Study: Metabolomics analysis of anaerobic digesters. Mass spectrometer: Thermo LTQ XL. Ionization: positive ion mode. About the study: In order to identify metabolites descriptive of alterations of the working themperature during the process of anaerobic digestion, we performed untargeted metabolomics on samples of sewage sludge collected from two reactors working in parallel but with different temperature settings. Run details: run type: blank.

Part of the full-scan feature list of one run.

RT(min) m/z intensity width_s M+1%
8.86 507.329 6.0e3 12 -
8.86 324.061 5.8e3 17 -
8.86 399.999 5.2e3 12 -
8.87 325.072 2.6e4 33 -
8.87 346.163 7.8e3 13 -
8.87 269.097 5.2e3 8 -
8.89 129.102 7.9e3 20 -
8.90 112.896 1.1e4 12 -
8.90 286.129 8.0e3 12 -
8.92 183.047 1.0e4 24 -
8.93 74.096 1.2e5 48 -
8.93 146.093 1.5e4 11 -
8.93 109.076 7.8e3 9 -
8.95 60.044 3.5e5 7 -
8.95 326.067 2.2e4 12 -
8.95 208.990 1.7e4 20 -
8.95 406.202 1.1e4 41 -
8.95 98.975 1.1e4 29 -
8.95 104.106 1.0e4 12 -
8.96 199.038 2.7e4 56 -
8.96 288.117 1.4e4 14 -
8.96 435.250 9.0e3 12 -
8.96 502.372 7.6e3 14 -
8.96 270.093 6.7e3 12 -
8.98 309.098 1.4e4 27 -
8.98 122.964 8.0e3 9 -
8.99 267.171 6.7e3 13 -
8.99 150.094 6.4e3 7 -
9.01 140.001 2.1e5 63 -
9.01 158.985 7.1e3 11 -
9.04 268.095 1.6e4 9 -
9.04 167.963 1.5e4 48 -
9.04 81.044 7.0e3 6 -
9.07 105.042 1.3e4 24 -
9.07 286.100 1.2e4 21 -
9.07 165.013 6.2e3 6 -
9.10 243.287 7.9e3 19 -
9.10 199.001 6.3e3 6 -
9.13 284.085 1.0e4 10 -
9.13 206.046 8.5e3 17 -
9.13 151.096 7.2e3 9 -
9.13 502.372 5.2e3 6 -
9.14 59.047 1.5e4 49 -
9.14 411.321 1.0e4 37 -
9.14 193.144 7.8e3 14 -
9.14 83.060 6.5e3 5 -
9.16 117.113 1.1e5 19 -
9.16 155.087 1.9e4 13 -
9.16 499.373 7.7e3 21 -
9.16 141.005 6.2e3 13 -
9.17 286.122 2.1e4 10 -
9.17 114.893 7.6e3 41 -
9.19 60.057 1.4e4 30 -
9.19 158.985 1.0e4 12 -
9.19 200.026 8.7e3 7 -
9.19 64.016 8.3e3 14 -
9.19 286.131 7.2e3 4 -
9.19 194.491 5.7e3 29 -
9.20 181.028 1.6e5 59 -
9.20 153.090 5.8e4 17 -
9.20 391.284 1.2e4 39 -
9.20 288.121 1.0e4 6 -
9.20 183.047 1.0e4 12 -
9.20 60.349 9.5e3 39 -
9.20 324.060 8.4e3 7 -
9.22 455.349 1.4e4 14 -
9.22 268.081 6.4e3 8 -
9.25 123.091 2.7e5 6 -
9.26 181.028 1.5e5 40 -
9.26 164.106 2.6e4 7 -
9.26 247.166 1.1e4 22 -
9.28 96.921 1.5e4 101 -
9.28 311.095 9.1e3 7 -
9.28 158.986 7.0e3 11 -
9.28 59.063 6.2e3 11 -
9.29 260.044 1.9e4 44 -
9.29 81.044 6.7e3 8 -
9.29 114.893 5.8e3 9 -
9.31 77.071 8.6e3 8 -
9.31 324.060 8.0e3 12 -
9.31 362.025 7.3e3 11 -
9.31 269.096 6.1e3 9 -
9.32 171.131 8.6e3 6 -
9.32 218.943 7.5e3 8 -
9.34 165.109 1.1e5 26 6
9.34 268.097 2.9e4 14 -
9.34 286.097 1.4e4 26 -
9.34 179.035 8.7e3 24 -
9.35 60.044 3.6e5 9 -
9.35 112.895 2.2e4 41 -
9.35 523.302 7.1e3 9 -
9.35 59.053 5.1e3 10 -
9.37 74.096 1.3e5 26 -
9.37 256.964 1.6e4 28 -
9.37 384.026 6.9e3 9 -
9.38 170.128 8.3e4 24 -
9.38 202.969 8.3e3 46 -
9.38 399.999 6.9e3 11 -
9.40 193.144 7.3e3 24 -
9.41 324.062 1.3e4 6 -
9.43 150.094 1.0e4 6 -
9.43 321.131 5.2e3 9 -
9.44 325.072 6.0e4 13 -
9.44 81.987 4.6e4 36 -
9.44 278.955 2.6e4 31 -
9.44 237.944 7.0e3 13 -
9.44 327.071 6.4e3 5 -
9.46 164.106 4.5e4 12 -
9.46 286.105 2.8e4 19 -
9.47 204.015 1.4e4 41 -
9.47 146.165 1.3e4 20 -
9.47 553.208 8.0e3 14 -
9.49 289.113 2.0e4 13 -
9.49 269.101 1.4e4 28 -
9.49 164.119 1.0e4 5 -
9.49 158.986 9.6e3 19 -
9.49 306.263 8.4e3 21 -
9.49 198.950 6.9e3 30 -
9.49 193.144 5.1e3 5 -
9.50 297.991 2.1e4 22 -
9.50 112.896 1.9e4 9 -
9.50 218.943 1.0e4 58 -
9.52 479.275 1.7e4 17 -
9.52 213.934 7.3e3 9 -
9.53 60.044 3.4e5 9 -
9.53 74.096 1.6e5 10 -
9.53 182.031 9.7e3 10 -
9.53 59.066 6.7e3 11 -
9.55 158.996 7.0e4 48 -
9.55 256.973 2.8e4 37 -
9.55 294.929 1.8e4 24 -
9.55 354.941 1.4e4 31 -
9.55 124.086 1.0e4 27 -
9.55 286.183 8.5e3 26 -
9.55 141.005 8.4e3 6 -
9.55 414.321 8.2e3 8 -
9.56 286.120 3.7e4 21 -
9.56 268.097 3.5e4 16 -
9.56 286.123 3.5e4 4 -
9.56 288.117 2.7e4 14 -
9.56 455.348 8.8e3 15 -
9.56 184.045 8.4e3 14 -
9.56 77.071 6.8e3 6 -
9.58 325.073 8.1e4 25 10
9.58 286.107 4.3e4 25 -
9.58 286.108 3.7e4 11 -
9.58 201.026 3.2e4 59 -
9.58 309.098 2.9e4 18 -
9.58 200.018 9.0e3 15 -
9.58 165.013 8.3e3 6 -
9.58 274.274 7.7e3 12 -
9.58 122.964 6.4e3 15 -
9.59 196.952 9.3e4 53 -
9.59 286.128 1.5e4 25 -
9.61 88.075 1.4e5 37 -
9.61 268.094 1.2e4 8 -
9.62 123.091 2.2e5 41 -
9.62 136.940 2.1e5 51 -
9.62 241.528 1.0e4 13 -
9.62 83.060 8.4e3 31 -
9.64 60.044 3.5e5 7 -
9.64 165.109 1.6e5 18 -
9.64 256.939 1.4e4 36 -
9.64 164.098 9.8e3 13 -
9.64 214.083 9.6e3 4 -
9.64 200.027 8.4e3 7 -
9.64 553.205 7.4e3 4 -
9.65 105.042 1.8e4 20 -
9.65 463.302 1.3e4 6 -
9.65 286.044 1.1e4 18 -
9.65 523.301 7.0e3 8 -
9.67 326.067 6.0e4 14 -
9.67 338.967 1.6e4 22 -
9.67 362.025 1.1e4 21 -
9.67 402.047 9.0e3 35 -
9.67 384.025 8.9e3 9 -
9.67 75.099 5.2e3 6 -
9.68 286.098 1.7e4 28 -
9.68 182.031 9.1e3 19 -
9.70 316.985 1.9e4 48 -
9.70 164.103 1.8e4 24 -
9.70 289.109 1.1e4 7 -
9.70 166.113 9.7e3 36 -
9.70 194.490 7.4e3 30 -
9.71 98.975 1.1e4 13 -
9.71 191.121 9.9e3 10 -
9.71 414.321 8.8e3 8 -
9.74 324.062 1.3e4 22 -
9.74 164.123 8.1e3 5 -
9.74 479.280 6.5e3 4 -
9.76 114.091 1.3e4 61 -
9.77 74.096 1.7e5 22 -
9.77 268.097 3.9e4 8 -
9.77 77.004 7.4e3 14 -
9.79 326.066 5.5e4 11 -
9.79 286.091 1.0e4 9 -
9.79 286.136 8.7e3 10 -
9.79 399.999 7.5e3 12 -
9.79 165.013 6.6e3 7 -
9.80 178.125 4.6e4 60 -
